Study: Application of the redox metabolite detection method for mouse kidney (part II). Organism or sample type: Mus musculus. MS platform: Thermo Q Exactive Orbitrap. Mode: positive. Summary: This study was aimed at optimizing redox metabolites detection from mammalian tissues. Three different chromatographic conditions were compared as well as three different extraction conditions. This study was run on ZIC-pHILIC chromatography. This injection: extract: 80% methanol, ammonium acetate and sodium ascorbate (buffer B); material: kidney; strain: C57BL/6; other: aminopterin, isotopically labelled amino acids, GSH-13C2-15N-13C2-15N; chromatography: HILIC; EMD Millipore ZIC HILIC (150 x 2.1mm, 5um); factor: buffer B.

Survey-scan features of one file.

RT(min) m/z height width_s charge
13.36 322.910 6.8e4 107 -
13.40 268.893 1.0e5 73 -
13.40 244.932 6.9e4 67 -
13.47 162.132 2.9e5 26 -
13.47 242.161 9.6e4 24 -
13.47 316.188 6.4e4 96 -
13.51 329.218 4.1e5 22 1
13.54 261.192 1.5e5 24 -
13.54 742.965 9.6e4 20 -
13.58 252.134 9.8e4 22 -
13.58 314.171 9.5e4 20 -
13.62 319.161 3.1e5 33 -
13.65 347.142 4.3e5 20 1
13.65 132.077 2.4e5 11 -
13.65 487.213 1.5e5 20 1
13.65 404.175 1.5e5 37 -
13.65 369.124 8.5e4 20 -
13.65 203.053 8.2e4 9 -
13.69 157.170 8.0e4 91 -
13.73 258.110 5.5e5 13 -
13.76 234.918 1.2e5 69 -
13.76 303.202 9.2e4 20 -
13.80 659.594 1.3e5 15 -
13.80 881.551 7.0e4 9 -
13.87 779.428 2.8e5 27 -
13.87 612.766 9.2e4 9 -
13.94 714.643 7.4e5 33 -
13.94 714.893 4.9e5 35 -
13.94 779.519 3.0e5 39 -
13.94 659.979 1.7e5 32 -
13.94 355.154 1.5e5 97 -
13.94 779.883 1.3e5 22 -
13.94 659.516 1.0e5 10 -
13.94 304.198 8.1e4 20 -
13.98 714.727 7.2e5 34 -
13.98 714.477 4.3e5 31 2
13.98 659.748 3.0e5 35 -
13.98 307.161 2.9e5 33 1
13.98 715.060 2.5e5 27 -
13.98 779.701 2.3e5 35 -
13.98 147.105 7.0e4 20 -
14.02 177.102 1.9e5 63 -
14.02 857.470 1.4e5 32 -
14.02 715.144 1.4e5 45 -
14.02 705.057 1.2e5 21 -
14.02 660.133 9.4e4 24 -
14.04 933.169 2.1e5 19 -
14.04 933.523 2.1e5 34 -
14.04 779.793 2.1e5 24 -
14.04 779.974 1.1e5 21 -
14.04 612.767 9.8e4 13 -
14.04 612.695 9.5e4 29 -
14.04 297.041 9.0e4 26 -
14.04 881.882 7.8e4 19 -
14.07 714.810 7.1e5 29 -
14.07 779.610 3.2e5 29 -
14.07 659.826 3.0e5 31 -
14.07 933.346 2.8e5 27 -
14.07 659.902 2.3e5 38 -
14.07 225.052 2.3e5 27 -
14.07 793.645 2.0e5 15 -
14.07 881.496 1.7e5 25 3
14.07 226.086 1.7e5 26 -
14.07 793.594 1.6e5 10 -
14.07 779.337 1.5e5 32 -
14.07 755.617 1.3e5 27 -
14.07 793.396 1.2e5 22 -
14.07 660.056 1.1e5 47 -
14.07 705.139 1.1e5 25 3
14.07 793.748 9.9e4 10 -
14.07 857.270 8.9e4 34 2
14.07 952.743 8.9e4 10 -
14.07 199.131 7.6e4 26 -
14.07 992.115 7.2e4 10 -
14.09 169.095 1.1e6 22 -
14.09 191.077 6.2e5 22 1
14.09 160.076 5.2e5 60 1
14.09 84.081 2.4e5 21 -
14.09 933.227 1.9e5 28 -
14.09 714.393 1.9e5 19 -
14.09 881.605 1.8e5 27 -
14.09 991.929 1.7e5 12 -
14.09 358.200 1.7e5 19 -
14.09 755.759 1.6e5 6 -
14.09 991.368 1.6e5 13 -
14.09 318.213 1.5e5 17 -
14.09 289.053 9.7e4 23 -
14.09 793.795 8.9e4 14 -
14.09 203.070 8.5e4 24 -
14.09 721.588 6.5e4 37 -
14.09 769.242 6.3e4 22 -
14.12 991.741 2.6e5 15 -
14.12 231.069 2.2e5 24 -
14.12 755.901 1.5e5 19 -
14.12 755.852 1.4e5 24 -
14.12 705.223 1.3e5 11 -
14.12 857.370 1.2e5 26 -
14.12 291.024 1.1e5 21 -
14.12 359.164 9.3e4 16 -
14.12 835.099 8.7e4 15 -
14.14 155.127 7.1e5 22 -
14.14 714.560 6.3e5 35 -
14.14 260.171 5.7e5 22 1
14.14 991.804 2.6e5 30 -
14.14 933.641 2.6e5 7 1
14.14 793.445 2.5e5 15 -
14.14 933.404 2.4e5 37 -
14.14 835.259 2.4e5 12 -
14.14 755.806 2.1e5 15 -
14.14 991.491 2.0e5 13 -
14.14 857.570 1.5e5 24 -
14.14 755.709 1.5e5 16 -
14.14 835.364 1.2e5 16 -
14.14 705.390 1.1e5 19 -
14.14 881.938 1.1e5 17 -
14.14 311.035 1.1e5 22 -
14.17 129.102 3.4e5 22 -
14.17 137.103 2.2e5 20 -
14.17 881.716 2.1e5 12 -
14.17 793.496 1.9e5 21 -
14.17 835.414 1.7e5 12 -
14.17 148.110 1.6e5 19 -
14.17 933.111 1.6e5 31 -
14.17 147.107 1.3e5 22 -
14.17 835.046 9.8e4 21 -
14.17 363.046 9.7e4 22 -
14.17 185.069 8.2e4 19 -
14.17 793.348 6.3e4 12 -
14.19 835.311 1.8e5 25 -
14.19 147.108 1.3e5 13 -
14.19 934.697 9.0e4 26 -
14.19 721.495 7.8e4 10 -
14.22 991.554 3.0e5 15 -
14.22 659.671 2.7e5 30 -
14.22 933.581 2.4e5 30 -
14.22 991.616 2.3e5 38 -
14.22 991.991 1.6e5 17 1
14.22 659.594 1.3e5 27 -
14.22 705.306 1.2e5 28 -
14.22 331.016 8.8e4 23 -
14.22 768.969 6.6e4 22 -
14.24 933.463 3.0e5 21 -
14.24 991.680 2.2e5 27 -
14.24 991.868 1.9e5 20 -
14.24 881.551 1.7e5 31 -
14.24 991.430 1.7e5 18 -
14.24 992.055 1.3e5 18 -
14.24 218.186 1.2e5 67 -
14.24 933.758 1.2e5 28 -
14.24 793.695 1.1e5 37 -
14.24 755.998 9.6e4 19 -
14.24 881.326 7.3e4 33 -
14.24 835.523 6.8e4 21 -
14.27 793.547 1.9e5 10 -
14.27 881.439 1.5e5 27 -
14.27 881.382 1.4e5 21 -
14.27 721.449 9.7e4 19 -
14.27 247.178 7.5e4 21 -
14.27 335.156 6.4e4 18 -
14.29 835.204 1.7e5 25 -
14.32 881.660 2.5e5 16 -
14.32 933.286 2.3e5 10 -
14.32 721.361 7.8e4 13 -
14.32 690.170 7.1e4 10 -
14.34 934.815 6.8e4 9 -
14.37 123.594 2.6e5 18 -
14.39 934.640 6.3e4 15 -
14.44 881.773 1.3e5 34 -
14.44 993.242 7.7e4 15 -
14.46 162.907 1.1e5 171 -
14.49 184.889 1.1e5 153 -
14.51 124.059 7.3e4 52 -
14.54 137.071 1.0e6 24 1
14.54 175.110 2.0e5 12 -
14.59 175.180 7.7e4 13 -
14.61 175.106 9.5e4 25 -
14.64 175.125 2.2e5 30 -
14.64 70.065 1.3e5 13 -
14.66 933.228 1.6e5 7 -
14.66 175.058 1.2e5 13 -
14.66 793.645 9.4e4 19 -
14.66 175.103 7.5e4 21 -
14.66 219.108 6.8e4 24 -
14.69 175.127 3.3e5 30 -
14.69 177.123 2.0e5 30 -
14.69 835.259 1.0e5 22 -
14.69 793.494 9.8e4 27 -
14.69 253.096 8.1e4 27 -
14.69 175.133 7.1e4 27 -
14.69 835.206 6.7e4 18 -
14.71 175.131 9.1e4 33 -
14.74 158.092 2.4e5 28 -
14.74 755.954 7.8e4 6 -
14.76 197.101 6.4e5 24 1
14.76 219.083 2.4e5 24 -
14.76 130.097 2.2e5 28 -
14.79 176.116 8.6e5 30 -
14.79 184.124 1.6e5 28 -
14.79 991.804 6.5e4 19 -
14.81 116.071 1.5e5 34 -
